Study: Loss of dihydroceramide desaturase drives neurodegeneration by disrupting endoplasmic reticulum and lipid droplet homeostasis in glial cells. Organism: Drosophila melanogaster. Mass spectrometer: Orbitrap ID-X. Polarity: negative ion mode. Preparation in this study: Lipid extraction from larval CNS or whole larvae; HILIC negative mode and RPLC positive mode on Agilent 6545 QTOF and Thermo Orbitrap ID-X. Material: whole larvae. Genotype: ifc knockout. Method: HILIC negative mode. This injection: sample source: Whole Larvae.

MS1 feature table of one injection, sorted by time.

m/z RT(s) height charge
90.010 839 2.2e4 -
94.981 840 1.7e5 -
91.022 840 1.2e5 -
89.025 840 6.1e4 -
101.024 842 2.0e4 -
94.981 843 1.7e5 -
88.040 843 8.8e4 -
114.056 843 4.2e4 -
141.021 844 2.3e4 -
128.035 845 9.5e4 -
94.981 845 1.7e5 -
196.939 845 3.8e4 -
134.047 845 2.1e4 -
90.010 846 2.0e4 -
96.960 846 1.3e4 -
141.020 846 1.9e4 -
178.051 847 9.3e4 -
135.045 848 4.0e4 -
121.041 848 2.0e4 -
87.009 848 1.6e4 1
91.022 848 1.3e5 -
89.025 848 5.8e4 -
114.056 848 4.3e4 -
112.986 848 1.9e4 -
98.025 849 4.2e4 -
216.925 849 3.7e4 -
121.041 850 2.1e4 -
90.010 851 1.9e4 -
88.041 852 9.2e4 -
101.024 852 2.3e4 -
116.035 852 1.3e4 -
111.020 852 1.3e4 -
91.022 852 1.4e5 -
128.035 852 9.6e4 -
114.056 852 4.7e4 -
121.041 852 2.1e4 -
157.052 852 1.5e4 -
118.051 852 1.3e4 -
83.025 855 5.2e4 -
90.010 856 1.7e4 -
90.971 856 1.4e4 -
130.087 857 5.0e4 -
134.047 857 1.8e4 -
114.056 857 4.3e4 -
156.946 859 2.1e5 -
91.030 859 3.7e4 -
74.025 859 3.5e4 1
94.981 859 1.7e5 -
91.022 859 1.4e5 -
135.045 861 3.5e4 -
91.030 861 3.4e4 -
156.946 862 2.0e5 -
94.981 862 1.6e5 -
98.025 862 4.4e4 -
92.025 862 1.6e4 -
90.971 862 1.4e4 -
99.020 866 6.8e4 -
90.010 866 1.6e4 -
98.025 867 3.8e4 -
101.024 867 2.1e4 -
157.052 867 1.4e4 -
94.981 868 1.6e5 -
114.056 868 4.1e4 -
91.030 868 3.7e4 -
90.971 869 1.3e4 -
82.030 870 2.4e4 -
87.009 871 1.7e4 -
156.946 871 2.0e5 -
141.021 871 1.9e4 -
91.030 874 3.7e4 -
112.986 874 2.1e4 -
156.946 874 2.0e5 -
94.981 875 1.6e5 -
196.939 875 3.2e4 -
90.010 875 2.0e4 -
114.056 877 4.0e4 -
141.021 877 2.5e4 -
90.971 878 1.6e4 -
94.981 878 1.6e5 -
98.025 878 4.2e4 -
124.040 879 1.4e4 -
111.020 879 1.2e4 -
94.981 879 1.6e5 -
128.035 879 9.5e4 -
141.021 879 2.5e4 -
121.041 879 2.1e4 -
76.970 879 1.2e4 -
90.010 881 2.1e4 -
178.051 882 8.7e4 -
114.056 882 4.1e4 -
103.040 883 4.0e4 -
101.025 883 1.9e4 -
90.971 883 1.5e4 -
118.051 883 1.2e4 -
95.025 883 1.4e4 -
97.041 884 4.4e4 -
101.024 884 2.1e4 -
94.981 885 1.6e5 -
97.041 885 5.3e4 -
98.025 885 4.3e4 -
114.056 886 4.0e4 -
121.041 887 2.2e4 -
91.022 888 1.5e5 -
91.030 888 3.9e4 -
113.036 888 2.6e4 -
134.047 888 1.8e4 -
157.052 888 1.6e4 -
111.020 888 1.2e4 -
141.021 889 2.4e4 -
87.009 890 1.6e4 -
156.946 891 1.8e5 -
94.981 891 1.7e5 -
114.056 891 4.0e4 -
134.047 891 2.0e4 -
91.022 892 1.4e5 -
121.041 892 2.2e4 -
87.009 892 1.8e4 -
91.030 893 4.2e4 -
128.035 894 9.2e4 -
101.024 895 1.9e4 -
95.025 895 1.5e4 -
88.041 896 7.7e4 -
100.986 896 2.5e4 -
90.010 897 2.9e4 -
123.902 898 1.8e4 -
94.981 898 1.6e5 -
101.024 898 2.2e4 -
90.010 899 3.2e4 -
90.971 901 1.4e4 -
141.021 902 3.5e4 -
123.902 902 1.9e4 -
92.025 902 1.8e4 -
99.020 903 6.6e4 -
94.981 904 1.6e5 -
91.022 904 1.4e5 -
88.041 904 8.5e4 -
89.025 904 6.4e4 -
114.936 904 1.5e4 -
105.936 905 1.4e4 -
135.045 905 3.9e4 -
91.022 906 1.4e5 -
74.025 906 3.3e4 -
95.025 906 1.5e4 -
101.025 907 1.9e4 -
128.035 908 9.0e4 -
178.051 908 8.5e4 -
157.052 909 1.8e4 -
121.041 909 2.1e4 -
90.010 910 3.1e4 -
114.056 911 3.7e4 -
112.986 911 2.0e4 -
88.040 912 7.8e4 -
91.022 913 1.5e5 -
114.056 913 3.9e4 -
90.010 913 3.2e4 -
156.946 914 1.8e5 -
123.902 914 2.1e4 -
88.040 914 8.5e4 -
94.981 915 1.6e5 -
87.009 915 1.7e4 -
121.041 917 2.2e4 -
90.971 918 1.3e4 -
196.939 918 2.8e4 -
123.902 918 2.1e4 -
105.936 918 1.4e4 -
156.946 919 1.8e5 -
178.051 919 8.5e4 -
114.936 919 1.7e4 -
128.035 920 8.7e4 -
111.020 920 1.2e4 -
157.052 921 1.8e4 -
87.009 921 1.6e4 -
156.946 924 1.8e5 -
94.981 924 1.5e5 -
90.010 924 3.3e4 -
121.041 924 2.0e4 -
74.025 925 3.5e4 -
178.051 926 8.1e4 -
91.030 926 4.4e4 -
114.056 926 3.4e4 -
114.936 926 1.6e4 -
119.025 927 2.7e4 -
121.041 927 2.0e4 -
114.056 929 3.9e4 -
156.946 930 1.7e5 -
91.022 930 1.5e5 -
91.030 930 4.3e4 -
135.045 930 3.7e4 -
101.024 930 2.1e4 -
74.025 930 3.5e4 -
121.041 931 2.1e4 -
91.030 933 4.4e4 -
90.971 933 1.4e4 -
156.946 933 1.7e5 -
94.981 933 1.6e5 -
105.936 933 1.4e4 -
116.025 935 1.2e4 1
156.946 936 1.7e5 -
94.981 936 1.6e5 -
178.051 936 8.2e4 -
